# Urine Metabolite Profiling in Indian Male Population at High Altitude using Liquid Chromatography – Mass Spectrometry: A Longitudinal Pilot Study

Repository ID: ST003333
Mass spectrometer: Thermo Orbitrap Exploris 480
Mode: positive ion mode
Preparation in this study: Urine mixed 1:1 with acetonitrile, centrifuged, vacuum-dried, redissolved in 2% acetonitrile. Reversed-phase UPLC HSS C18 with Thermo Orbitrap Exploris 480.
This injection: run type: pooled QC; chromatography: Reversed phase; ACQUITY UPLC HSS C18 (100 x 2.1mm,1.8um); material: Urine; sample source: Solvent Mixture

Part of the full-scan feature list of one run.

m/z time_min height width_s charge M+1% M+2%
360.1406 1.11 8.0e6 5 - - -
126.0914 1.11 5.3e6 7 - - -
206.0120 1.11 4.5e6 5 - - -
263.1105 1.11 3.3e6 5 - - -
368.1070 1.11 3.0e6 4 - - -
228.0983 1.11 2.7e6 6 - - -
126.0551 1.11 2.2e6 17 - - -
162.0763 1.13 1.9e7 10 1 8 -
144.1021 1.13 1.3e7 8 - - -
184.0582 1.13 1.2e7 7 - - -
172.0405 1.13 7.7e6 5 - - -
144.0657 1.13 6.3e6 12 - - -
271.0694 1.13 5.6e6 7 - - -
154.0864 1.13 5.3e6 5 - - -
302.0986 1.13 5.0e6 8 - - -
211.1191 1.13 4.7e6 4 - - -
112.0394 1.13 3.9e6 5 - - -
124.0758 1.13 3.7e6 4 - - -
302.0850 1.13 3.3e6 5 - - -
154.0977 1.13 3.1e6 5 - - -
245.1135 1.13 2.8e6 17 - - -
318.1299 1.13 2.7e6 15 - - -
324.0809 1.13 2.6e6 10 - - -
252.0983 1.13 2.3e6 4 - - -
176.1283 1.13 2.1e6 5 - - -
233.1498 1.13 2.1e6 6 - - -
369.2137 1.13 2.1e6 14 - - -
123.0475 1.13 1.9e6 6 - - -
255.0954 1.15 1.4e7 7 1 12 -
127.0615 1.15 7.9e6 5 - - -
173.0923 1.15 4.0e6 7 - - -
432.1883 1.15 3.5e6 5 1 20 -
238.0746 1.15 3.3e6 15 - - -
132.0479 1.15 2.8e6 5 - - -
346.1725 1.15 2.2e6 6 - - -
260.0880 1.15 1.9e6 4 - - -
182.0813 1.16 1.7e7 6 1 9 -
121.0721 1.16 1.3e7 24 - - -
426.0642 1.16 1.2e7 5 1 16 -
242.0518 1.16 9.8e6 5 - - -
319.0662 1.16 7.6e6 10 - - -
229.1489 1.16 6.2e6 10 - - -
110.0601 1.16 4.3e6 10 - - -
411.1516 1.16 3.3e6 5 - - -
195.0766 1.16 3.0e6 5 - - -
229.1452 1.16 2.9e6 12 - - -
167.0738 1.16 2.4e6 10 - - -
208.0639 1.16 2.2e6 5 - - -
106.0500 1.16 2.0e6 29 - - -
398.0691 1.16 2.0e6 10 - - -
255.1342 1.18 1.3e7 5 1 12 -
196.0719 1.18 1.2e7 7 1 9 -
332.1344 1.18 5.0e6 5 - - -
212.0532 1.18 4.7e6 11 - - -
408.0536 1.18 4.7e6 6 - - -
249.0542 1.18 3.9e6 12 - - -
345.1409 1.18 3.7e6 13 - - -
352.1242 1.18 3.4e6 5 - - -
143.0816 1.18 2.9e6 10 - - -
374.1063 1.18 2.8e6 5 - - -
291.0827 1.18 2.8e6 5 - - -
143.0340 1.18 2.5e6 10 - - -
260.1244 1.18 2.3e6 10 - - -
168.1133 1.20 1.5e7 5 1 9 -
156.0769 1.20 1.5e7 5 - - -
171.1130 1.20 1.1e7 7 1 9 -
233.1134 1.20 8.3e6 9 1 11 -
100.0757 1.20 8.0e6 3 - - -
190.0712 1.20 7.6e6 12 - - -
240.0955 1.20 7.0e6 8 1 10 -
230.1521 1.20 6.9e6 12 - - -
334.1136 1.20 4.8e6 5 - - -
162.0585 1.20 4.6e6 6 - - -
665.1288 1.20 4.6e6 4 - - -
172.0606 1.20 4.1e6 12 - - -
132.0656 1.20 4.1e6 4 - - -
125.0710 1.20 3.8e6 17 - - -
170.0813 1.20 3.6e6 6 - - -
168.0656 1.20 2.3e6 7 - - -
316.1030 1.20 2.3e6 6 - - -
315.1777 1.20 2.0e6 5 - - -
248.1495 1.21 1.8e7 6 1 15 -
360.0333 1.21 1.6e7 5 1 12 -
147.0766 1.21 1.6e7 5 1 8 -
201.0872 1.21 1.5e7 8 1 9 -
304.0667 1.21 1.4e7 5 1 11 -
469.1064 1.21 8.5e6 6 - - -
420.1983 1.21 7.1e6 8 1 20 -
256.0311 1.21 6.7e6 8 - - -
499.1169 1.21 5.9e6 5 - - -
227.1030 1.21 5.9e6 10 - - -
286.0560 1.21 3.9e6 5 - - -
276.0717 1.21 3.8e6 5 - - -
387.1992 1.21 3.5e6 10 - - -
169.0585 1.21 2.8e6 5 - - -
435.1365 1.21 2.7e6 6 - - -
258.0611 1.21 2.6e6 4 - - -
331.1729 1.21 2.4e6 8 - - -
118.0863 1.23 1.6e7 5 - - -
218.1137 1.23 1.6e7 8 1 9 -
179.1181 1.23 1.2e7 4 - - -
159.0766 1.23 6.6e6 6 - - -
246.0876 1.23 6.2e6 5 - - -
229.1635 1.23 5.6e6 5 - - -
142.0613 1.23 4.4e6 5 - - -
168.0149 1.23 3.6e6 6 - - -
256.0698 1.23 3.3e6 7 - - -
244.1295 1.23 2.6e6 6 - - -
750.3032 1.23 2.2e6 4 - - -
398.1110 1.23 2.0e6 5 - - -
183.0765 1.23 2.0e6 17 - - -
229.0322 1.23 1.9e6 5 - - -
100.0758 1.24 1.3e7 4 - - -
121.0397 1.24 1.3e7 6 - - -
240.1345 1.24 1.1e7 6 - - -
171.0878 1.24 9.1e6 4 - - -
199.0827 1.24 8.5e6 5 - - -
317.0805 1.24 8.3e6 7 1 12 -
263.1104 1.24 6.3e6 6 - - -
148.0606 1.24 6.0e6 7 - - -
241.1285 1.24 5.8e6 5 - - -
173.1399 1.24 4.8e6 4 - - -
268.1043 1.24 3.2e6 5 - - -
271.0929 1.24 3.0e6 7 - - -
343.0543 1.24 2.3e6 7 - - -
424.0914 1.26 8.5e6 9 1 20 -
305.0983 1.26 7.9e6 6 1 15 -
156.1021 1.26 7.2e6 5 - - -
220.1295 1.26 5.5e6 13 - - -
374.1312 1.26 4.5e6 6 - - -
327.0802 1.26 4.2e6 6 - - -
157.0973 1.26 4.1e6 8 - - -
225.0430 1.26 4.0e6 5 - - -
387.1880 1.26 3.6e6 8 1 17 -
174.0763 1.26 2.4e6 16 - - -
243.0978 1.26 2.2e6 7 - - -
246.1338 1.26 2.2e6 7 - - -
117.0740 1.26 2.0e6 5 - - -
146.0813 1.28 1.5e7 19 - - -
245.0958 1.28 4.9e6 7 - - -
269.1247 1.28 3.4e6 6 - - -
180.1021 1.28 3.1e6 9 - - -
125.1074 1.28 2.9e6 7 - - -
298.1146 1.28 2.6e6 5 - - -
303.1190 1.28 1.9e6 11 - - -
601.2764 1.29 7.2e6 5 2 47 -
242.0662 1.29 5.4e6 8 - - -
203.1029 1.29 2.6e6 7 - - -
213.1236 1.31 1.6e7 12 1 12 10
420.1255 1.31 8.2e6 7 1 18 -
257.1135 1.31 6.6e6 13 1 13 -
442.2078 1.31 2.8e6 5 1 25 -
442.1075 1.31 2.4e6 6 - - -
214.1189 1.33 1.9e7 6 1 9 -
275.1241 1.33 1.2e7 7 1 12 9
421.1459 1.33 1.1e7 8 1 18 -
200.1032 1.33 8.6e6 5 - - -
463.1686 1.33 8.6e6 6 1 19 -
227.1393 1.33 7.8e6 10 1 14 -
116.1071 1.33 6.8e6 5 - - -
152.0569 1.33 6.2e6 5 - - -
137.0598 1.33 4.7e6 5 - - -
383.0954 1.33 3.1e6 7 - - -
378.1399 1.33 2.8e6 7 - - -
112.0870 1.33 2.6e6 5 - - -
176.0916 1.33 2.6e6 6 - - -
261.1812 1.33 2.0e6 6 - - -
399.0694 1.33 1.9e6 6 - - -
119.0162 1.34 2.0e7 3 - - -
230.0458 1.34 6.7e6 10 - - -
225.0874 1.34 5.3e6 6 - - -
627.1819 1.34 4.6e6 9 1 29 -
343.0639 1.34 3.5e6 7 - - -
344.1344 1.34 2.5e6 6 - - -
217.1549 1.34 2.3e6 6 - - -
190.0534 1.36 1.6e7 4 - - -
568.1699 1.36 1.0e7 7 1 25 -
101.0598 1.36 9.0e6 6 - - -
221.0923 1.36 8.6e6 6 1 14 -
208.0612 1.36 6.2e6 7 - - -
161.1053 1.36 5.9e6 6 - - -
528.1388 1.36 5.0e6 8 - - -
160.1036 1.36 4.2e6 4 - - -
271.1404 1.36 4.1e6 6 - - -
186.1126 1.36 2.7e6 6 - - -
175.0868 1.36 2.4e6 6 - - -
199.1443 1.36 2.2e6 4 - - -
288.1193 1.37 1.6e7 14 1 13 -
223.0208 1.37 1.4e7 6 - - -
455.1160 1.37 6.9e6 5 1 16 -
188.0920 1.37 3.8e6 9 - - -
415.1209 1.37 3.4e6 7 - - -
132.0479 1.37 3.4e6 6 - - -
375.1590 1.37 3.3e6 5 - - -
466.1496 1.37 2.9e6 7 - - -
162.0585 1.37 2.9e6 9 - - -
323.0807 1.37 2.6e6 6 - - -
195.0259 1.37 2.3e6 6 - - -
230.1025 1.37 2.1e6 6 - - -
270.0410 1.37 1.9e6 5 - - -
